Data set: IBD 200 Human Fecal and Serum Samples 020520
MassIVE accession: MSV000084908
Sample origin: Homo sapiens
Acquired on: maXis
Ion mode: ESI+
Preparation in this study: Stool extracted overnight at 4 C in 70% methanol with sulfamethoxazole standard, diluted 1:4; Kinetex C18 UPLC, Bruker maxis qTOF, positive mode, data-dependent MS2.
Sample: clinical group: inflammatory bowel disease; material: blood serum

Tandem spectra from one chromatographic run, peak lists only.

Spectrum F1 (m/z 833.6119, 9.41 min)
strong (>30%): 184.0717
medium (5-30%): 86.0950 146.9794 185.0734 646.4883 647.4996 770.4810 771.4919 776.5972 829.5588 830.5672
weak (<5%): 124.9992 133.0821 624.5026 645.4849 652.5883 772.4816 777.5888 778.5939 779.6216

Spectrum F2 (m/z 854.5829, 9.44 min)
strong (>30%): 184.0711
medium (5-30%): 185.0749 671.5016 672.5105 723.5435 795.4978 796.5063 828.5485 851.6956 852.6874
weak (<5%): 239.1335 795.7354 797.4940

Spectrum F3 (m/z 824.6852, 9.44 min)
strong (>30%): 184.0718 645.4879 769.4778
medium (5-30%): 146.9808 305.9775 623.4973 646.4878 762.5775 770.4849
weak (<5%): 86.0940 185.0730 306.9804 441.2343 624.5062 638.5900 647.5042 763.5701 764.5879 765.5912 766.5323 821.6472 822.6436

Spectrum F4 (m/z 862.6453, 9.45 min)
strong (>30%): 264.2679 520.5092 521.5129
medium (5-30%): 184.0726 252.2668 265.2710 282.2813 490.4963 502.4989 503.5015 522.5148 723.5463 844.6171 845.6238
weak (<5%): 266.2732 491.4967 504.5191 538.5148 682.5662 846.6197

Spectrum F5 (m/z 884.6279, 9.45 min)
strong (>30%): 184.0730 828.5558 829.5596
medium (5-30%): 177.1126 283.9955 408.0334 505.3496 645.4822 646.4867 764.5944 769.4745 830.5629

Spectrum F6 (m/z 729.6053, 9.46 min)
strong (>30%): 184.0720
medium (5-30%): 124.9977 185.0754 337.2712 585.5244 586.5270
weak (<5%): 85.0995 99.1155 133.0858 267.1205 306.2772 331.2871 544.5019 667.4832 668.4914 669.4988 727.5502

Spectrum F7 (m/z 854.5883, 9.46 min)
strong (>30%): 184.0722
medium (5-30%): 86.0954 89.0578 133.0830 185.0740 664.4631 671.4971 723.5487 795.4897 797.5078 851.6555 852.6888
weak (<5%): 147.1004 205.1408 666.4786 672.5114 794.5468 796.5463 850.5899

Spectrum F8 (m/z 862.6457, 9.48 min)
strong (>30%): 264.2674 520.5083 521.5122
medium (5-30%): 184.0721 265.2705 282.2782 490.4973 502.4981 503.5008 522.5148 844.6156 845.6187
weak (<5%): 252.2664 504.5094 538.5197 682.5643 846.6224

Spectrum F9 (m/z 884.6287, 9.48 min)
strong (>30%): 184.0699 769.4843 828.5498 829.5541
medium (5-30%): 86.0940 87.0424 218.1086 262.0494 277.9613 305.9993 623.5005 645.4841 823.6639 824.6918 830.5861

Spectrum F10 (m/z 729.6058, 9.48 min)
strong (>30%): 184.0719 585.5226
medium (5-30%): 124.9976 337.2713 338.2743 586.5267
weak (<5%): 85.0980 95.0843 98.9836 133.0856 146.9800 149.1320 185.0714 330.2759 331.2776 391.2731 543.5001 544.5049 587.5288 589.5226 668.4807 726.5320

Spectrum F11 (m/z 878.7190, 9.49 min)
strong (>30%): 184.0709
medium (5-30%): 123.0790 133.0831 185.0773 281.1920 504.3524 651.4165 739.5657 750.5761 810.5961 811.6055 822.6277 823.6768 876.6803
weak (<5%): 169.0496 821.6693 874.6669

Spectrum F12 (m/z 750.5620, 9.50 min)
strong (>30%): 184.0717 361.2725 387.2868 611.5372
medium (5-30%): 81.0685 85.1012 121.0993 133.0861 164.0083 203.1783 307.2994 359.2558 360.2607 362.2747 388.2934 390.2773 391.2772 392.2989 609.5294 612.5416 613.5398 705.4841

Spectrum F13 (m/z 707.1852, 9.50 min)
strong (>30%): 184.0715
medium (5-30%): 185.0743 186.0767
weak (<5%): 124.9983

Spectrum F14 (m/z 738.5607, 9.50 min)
strong (>30%): 184.0709 361.2706
medium (5-30%): 86.0952 89.0598 146.9813 147.1153 164.9213 177.1094 203.1793 227.1239 362.2802 363.2889 519.3480 556.5098 557.5098 597.4905 598.5385 601.5114 602.5239 623.4597 680.5005 681.5045

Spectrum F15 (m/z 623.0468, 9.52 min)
strong (>30%): 477.9877 540.0066
medium (5-30%): 339.2502 340.2529 393.9692 413.9754 415.9734 455.9847 475.9949 478.9851 541.0067 558.0148 619.4929 620.5031
weak (<5%): 186.9614 311.9404 351.9645 353.9562

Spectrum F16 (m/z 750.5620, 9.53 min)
strong (>30%): 184.0708 359.2544 361.2707 387.2865 611.5380
medium (5-30%): 91.0526 93.0687 107.0831 121.1010 135.1148 164.0053 185.0713 360.2613 364.2583 388.2901 390.2809 392.2904 609.5222 610.5311 612.5438 705.4868 748.5209

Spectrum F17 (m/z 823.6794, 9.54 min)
strong (>30%): 184.0718
medium (5-30%): 185.0742 305.9776 623.5026 645.4875 646.4916 762.5797 764.5905 769.4806 770.4792 821.6457 823.6674
weak (<5%): 86.0930 104.1066 146.9781 159.1371 206.0510 306.9853 627.5395 640.6005 763.5754 820.6587

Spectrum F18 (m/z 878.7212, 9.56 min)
strong (>30%): 184.0721
medium (5-30%): 185.0723 623.5040 810.5991 876.6891
weak (<5%): 104.1057 133.0826 189.1452 246.1481 283.9958 305.9767 415.3070 600.4065 664.4588 723.5398 739.5647 809.6524 810.6548 811.6122

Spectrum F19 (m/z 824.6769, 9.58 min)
strong (>30%): 184.0714
medium (5-30%): 86.0943 146.9816 185.0758 305.9798 645.4885 646.4913 764.5942 769.4766 770.4801
weak (<5%): 133.0853 186.0803 257.1357 306.9805 638.5983 762.5887 765.5897 771.5038 821.6592 822.5614 822.6628

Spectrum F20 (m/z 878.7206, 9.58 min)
strong (>30%): 184.0711
medium (5-30%): 104.1065 123.0869 305.9758 810.5944 811.5836 875.6899
weak (<5%): 133.0828 146.9824 173.1114 185.0774 275.9756 311.2043 809.6464 876.6719

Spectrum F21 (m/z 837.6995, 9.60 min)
strong (>30%): 184.0714
medium (5-30%): 133.0851 185.0761 652.5973 653.6084 654.6183 776.5932 777.5991 778.6092 833.5873 835.6702
weak (<5%): 86.0954 103.0745 124.9988 146.9795 186.0756 191.1274 305.9771 651.5870 779.6153 780.5511 834.5840

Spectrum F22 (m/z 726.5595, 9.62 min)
strong (>30%): 184.0719 337.2710
medium (5-30%): 146.9809 185.0735 263.2372 338.2734 390.2787 540.4720 541.4809 542.4843 585.5248 586.5253 589.5175 664.4713 665.4737 666.4796 723.5417 724.5479
weak (<5%): 361.2718 391.2744 668.5065 685.4438

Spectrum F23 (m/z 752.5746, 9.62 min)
strong (>30%): 184.0721 611.5388
medium (5-30%): 93.0675 109.1002 133.0848 359.2555 361.2748 387.2873 388.2924 390.2805 609.5223 612.5436 613.5500
weak (<5%): 164.0061 185.0659 279.2575 307.2944 364.2629 392.2887 692.4919 749.5292 752.5668

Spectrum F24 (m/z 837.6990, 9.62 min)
strong (>30%): 184.0721
medium (5-30%): 185.0719 652.5967 776.5989 777.5433 777.5959 778.6085 779.6136 833.5916 835.6683
weak (<5%): 104.1047 146.9801 186.0779 361.2680 653.6154 654.6196 655.4861 655.6249 724.5407 775.5332 834.6035 835.6079

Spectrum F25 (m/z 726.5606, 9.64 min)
strong (>30%): 184.0725 337.2720
medium (5-30%): 338.2754 339.2821 390.2699 540.4754 541.4764 585.5211 586.5314 589.5134 664.4733 665.4697 666.4848 723.5367
weak (<5%): 86.0949 146.9792 185.0737 305.2754 306.2819 391.2861 542.4935 724.5331

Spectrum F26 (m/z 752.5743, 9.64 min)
strong (>30%): 184.0708
medium (5-30%): 97.1000 131.0863 133.0830 185.0825 203.1774 359.2568 361.2724 364.2614 387.2841 388.2878 392.2923 609.5194 611.5413 612.5449 749.5292
weak (<5%): 97.0640 127.1460 360.2617 390.2759 566.4854 692.4979

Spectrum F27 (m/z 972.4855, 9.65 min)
strong (>30%): 804.5538 805.5554
medium (5-30%): 184.0717 331.8849 621.4838 723.5356 745.4710 746.4847 804.4424 806.5660 807.6393 810.5987 828.5440 829.5562 835.6745

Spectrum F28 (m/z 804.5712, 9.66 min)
strong (>30%): 184.0716
medium (5-30%): 146.9797 185.0749 621.4860 622.4915 745.4788 746.4814
weak (<5%): 86.0948 599.5023 623.4952

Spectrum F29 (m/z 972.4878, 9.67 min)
strong (>30%): 804.5546 805.5570
medium (5-30%): 184.0723 745.4763 746.4898 806.5577 810.6212 828.5383 829.5593
weak (<5%): 443.2258 807.5620

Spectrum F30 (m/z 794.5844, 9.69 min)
strong (>30%): 184.0722
medium (5-30%): 185.0764 186.0779 651.5405 652.5430 790.6227
weak (<5%): 86.0949 653.5507 782.5696 792.5739 794.5735

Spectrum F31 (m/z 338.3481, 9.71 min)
strong (>30%): 69.0689 79.0551 81.0687 83.0842 86.0582 93.0682 95.0838 97.0645 97.1001 100.0740 107.0828 109.1008 111.0785 111.1144 114.0887 121.0997 125.0947 135.1151 149.1304
medium (5-30%): 85.1002 128.1054 153.1271

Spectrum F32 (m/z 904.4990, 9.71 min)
strong (>30%): 305.9792
medium (5-30%): 184.0708 289.9838 306.9798 602.2526 603.2626 604.2726 802.5372 902.4955
weak (<5%): 133.0838 263.8328 283.0174 284.0028 303.9888 307.9748 437.2455 463.2829 600.4984 618.2582 835.6813

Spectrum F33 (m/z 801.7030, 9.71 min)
strong (>30%): 184.0716 621.4863 745.4789
medium (5-30%): 86.0950 146.9801 599.5048 622.4897 746.4832
weak (<5%): 185.0755 313.2719 600.5065 623.4980 747.4843

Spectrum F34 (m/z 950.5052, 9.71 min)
strong (>30%): 184.0708 782.5710 783.5699 804.5545
medium (5-30%): 305.9743 383.1563 439.2245 621.4948 745.4799 746.4777 784.5911 805.5486 806.5840 811.6031 864.5013 904.4732 905.4825 947.4960 950.5139

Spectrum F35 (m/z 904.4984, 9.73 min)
strong (>30%): 305.9810
medium (5-30%): 103.0742 184.0730 306.9762 307.9798 602.2432 902.4823
weak (<5%): 104.1044 206.0571 313.2777 341.1444 346.0096 526.3287 743.4596 802.5641 835.6716 901.7100

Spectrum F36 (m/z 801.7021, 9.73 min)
strong (>30%): 184.0718 621.4855 745.4794
medium (5-30%): 86.0956 146.9800 185.0759 599.5057 622.4909 746.4870
weak (<5%): 313.2732 600.5035 623.4868 747.4855

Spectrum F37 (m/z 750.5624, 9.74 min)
strong (>30%): 184.0719 359.2594 611.5378
medium (5-30%): 87.0450 97.0638 101.0612 103.0722 105.0652 124.9956 185.0755 191.1185 281.6889 361.2742 387.2848 388.2958 417.1344 566.4891 582.4568 609.5304 612.5416 728.4130 748.5322

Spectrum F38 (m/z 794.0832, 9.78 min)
strong (>30%): 184.0716 790.6258
medium (5-30%): 185.0730 651.5379 652.5342 782.5739 783.5769 789.6216 791.6236
weak (<5%): 129.0889 133.0860 191.1299 313.1822 381.2416 562.1096 653.5319 653.5636 723.5530 745.4666 784.6029 791.4810

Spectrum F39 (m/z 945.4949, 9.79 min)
strong (>30%): 184.0722 782.5728 804.5496 805.5568
medium (5-30%): 621.4835 745.4824 746.4802 783.5754 806.5598 810.6040 864.4971 905.4891
weak (<5%): 86.0947 904.4933

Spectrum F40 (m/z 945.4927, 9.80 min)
strong (>30%): 782.5728 804.5524 805.5561
medium (5-30%): 184.0714 325.0005 621.4901 745.4758 746.4953 783.5704 806.5507 810.6193 813.6055 902.4762 904.4734
weak (<5%): 734.4656 804.4733

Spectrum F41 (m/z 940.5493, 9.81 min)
strong (>30%): 804.5527 805.5583
medium (5-30%): 184.0708 305.9803 745.4809 746.4742 747.5013 806.5630 937.5958
weak (<5%): 621.4747 622.4813

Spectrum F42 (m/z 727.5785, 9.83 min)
strong (>30%): 184.0716 337.2740
medium (5-30%): 363.2874 685.4435 725.5530
weak (<5%): 81.0696 95.0845 146.9796 191.1303 279.2660 338.2809 364.2579 541.4772 542.4844 586.5262 589.5178 666.4825 669.4512 686.4285 723.5598 724.5679 727.5748

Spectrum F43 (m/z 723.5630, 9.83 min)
strong (>30%): 184.0710 337.2740 723.5567
medium (5-30%): 89.0582 146.9818 185.0729 279.2650 338.2769 363.2912 390.2718 540.4780 541.4837 543.4893 585.5283 586.5280 664.4695 665.4653 666.4854 669.4422 685.4378 720.5734 721.4700

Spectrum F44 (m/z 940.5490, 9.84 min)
strong (>30%): 804.5504
medium (5-30%): 133.0865 146.9817 184.0708 621.4792 622.4897 745.4774 782.5810 805.5515 806.5601 873.5474
weak (<5%): 803.3201

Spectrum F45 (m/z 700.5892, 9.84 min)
strong (>30%): 184.0715 264.2672
medium (5-30%): 252.2664 265.2715 282.2765 502.4965 520.5092 521.5128 682.5601
weak (<5%): 185.0744 283.2805 337.2722 490.4977 504.5122 683.5630

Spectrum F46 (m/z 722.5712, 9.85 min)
strong (>30%): 184.0721
medium (5-30%): 81.0309 124.9975 146.9823 185.0724 263.2366 266.1699 279.2701 305.2816 337.2713 338.2685 361.2720 363.2852 390.2839 540.4678 542.4815 581.5042 664.4666 665.4686 666.4825 685.4327 719.5439

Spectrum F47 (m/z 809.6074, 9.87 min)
strong (>30%): 184.0718
medium (5-30%): 146.9806 185.0731 622.4868 746.4824 747.4856 805.5574 806.5622
weak (<5%): 86.0945 621.4877 623.4912 807.5668

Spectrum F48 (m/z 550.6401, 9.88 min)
strong (>30%): 163.0680 221.1182 309.1279 350.2001 494.0038 547.4432 548.3484

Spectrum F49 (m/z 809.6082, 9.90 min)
strong (>30%): 184.0719
medium (5-30%): 146.9809 185.0748 622.4885 746.4833 805.5548 806.5628
weak (<5%): 86.0947 621.4881 623.4910 747.4885 807.5745

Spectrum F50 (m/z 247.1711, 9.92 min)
strong (>30%): 124.0850
medium (5-30%): 83.0590 107.0586 148.0845 165.1103
weak (<5%): 125.0881

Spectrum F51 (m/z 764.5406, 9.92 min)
strong (>30%): 184.0715 341.3046 627.5339 628.5390
medium (5-30%): 203.1798 342.3066 623.5071 624.5068
weak (<5%): 81.0678 95.0853 123.0776 133.0883 185.0720 267.2602 269.2237 330.2789 337.2718 361.2709 625.5124 629.5475 761.6217 762.6051

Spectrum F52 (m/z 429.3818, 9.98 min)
strong (>30%): 165.0902
medium (5-30%): 107.0835 108.0883 109.0997 119.0851 137.0943 149.0940 151.0730 159.1158 163.1107 164.1120 166.0930 175.1110 177.0909 191.1037 201.1265 203.1041 205.1187 219.1360 427.3000
weak (<5%): 121.1000 178.0918

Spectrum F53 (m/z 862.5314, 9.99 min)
strong (>30%): 745.4722 804.5521 805.5507
medium (5-30%): 184.0706 621.4937 622.4791 745.4170 746.4895 806.5669
weak (<5%): 86.0966 133.0860 599.5099 623.4929

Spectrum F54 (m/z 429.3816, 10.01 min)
strong (>30%): 165.0889 177.0889
medium (5-30%): 107.0857 121.0981 124.0867 136.0831 137.0945 147.1144 149.0932 163.1094 166.0946 175.1094 187.1063 190.0963 191.1037 192.1093 203.1064 205.1207 219.1373 229.1895 233.1533 427.3046

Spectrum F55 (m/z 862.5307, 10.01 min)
strong (>30%): 804.5525 805.5602
medium (5-30%): 184.0723 599.5131 621.4833 622.4900 745.4764 746.4868 806.5624 807.5624 862.5181
weak (<5%): 237.1087 263.1240 600.5119 623.4875 812.5244 860.4650 860.6677

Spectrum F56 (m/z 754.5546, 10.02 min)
strong (>30%): 184.0712
medium (5-30%): 146.9784 337.2572 363.2848 364.2910 611.5504
weak (<5%): 163.0716 200.1462 321.2682 349.2451 361.2666 421.2092 479.2574 549.4765

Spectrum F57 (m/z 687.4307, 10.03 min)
strong (>30%): 184.0714 685.4365
medium (5-30%): 133.0792 195.0974 403.1852 581.0742 685.3449 685.5363 685.5955
weak (<5%): 181.0805 369.1883 449.2296

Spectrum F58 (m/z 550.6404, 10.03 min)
strong (>30%): 123.0420 193.0830 299.3559 377.2664 548.4199

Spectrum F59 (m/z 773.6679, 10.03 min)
strong (>30%): 184.0719 385.2715
medium (5-30%): 185.0739 341.2994 342.3041 386.2745 392.2946 628.5396 629.5394 630.5413
weak (<5%): 91.0518 95.0841 307.2928 331.2912 355.0713 359.0279 387.2846 388.2571 466.3244 627.5361 631.5096 631.5571

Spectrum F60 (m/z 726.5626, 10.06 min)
strong (>30%): 184.0712
medium (5-30%): 86.0951 105.0667 146.9783 185.0756 337.2714 338.2766 363.2976 364.2630 666.4790 685.4296
weak (<5%): 109.1002 335.2512 439.0404 467.2104 545.4515 664.4646 669.4461 686.4427 723.4576 723.5450

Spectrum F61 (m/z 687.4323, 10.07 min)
strong (>30%): 184.0708 685.4354
medium (5-30%): 123.0388 151.0731 211.0920 547.5095 628.5449 684.5621 685.5740

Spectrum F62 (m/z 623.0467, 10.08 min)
strong (>30%): 477.9880 540.0043
medium (5-30%): 262.2504 269.9341 289.9458 331.9564 343.2201 393.9693 395.9572 413.9771 415.9696 455.9844 475.9912 541.0061 558.0139

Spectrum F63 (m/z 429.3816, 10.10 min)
strong (>30%): 165.0895
medium (5-30%): 137.0939 149.0943 163.1098 166.0927 175.1089 177.0888 191.1053 205.1203 219.1365
weak (<5%): 81.0693 95.0851 107.0857 135.0775 159.1140 164.1147 173.1307 178.0918 201.1237 204.1125 215.1429 233.1498
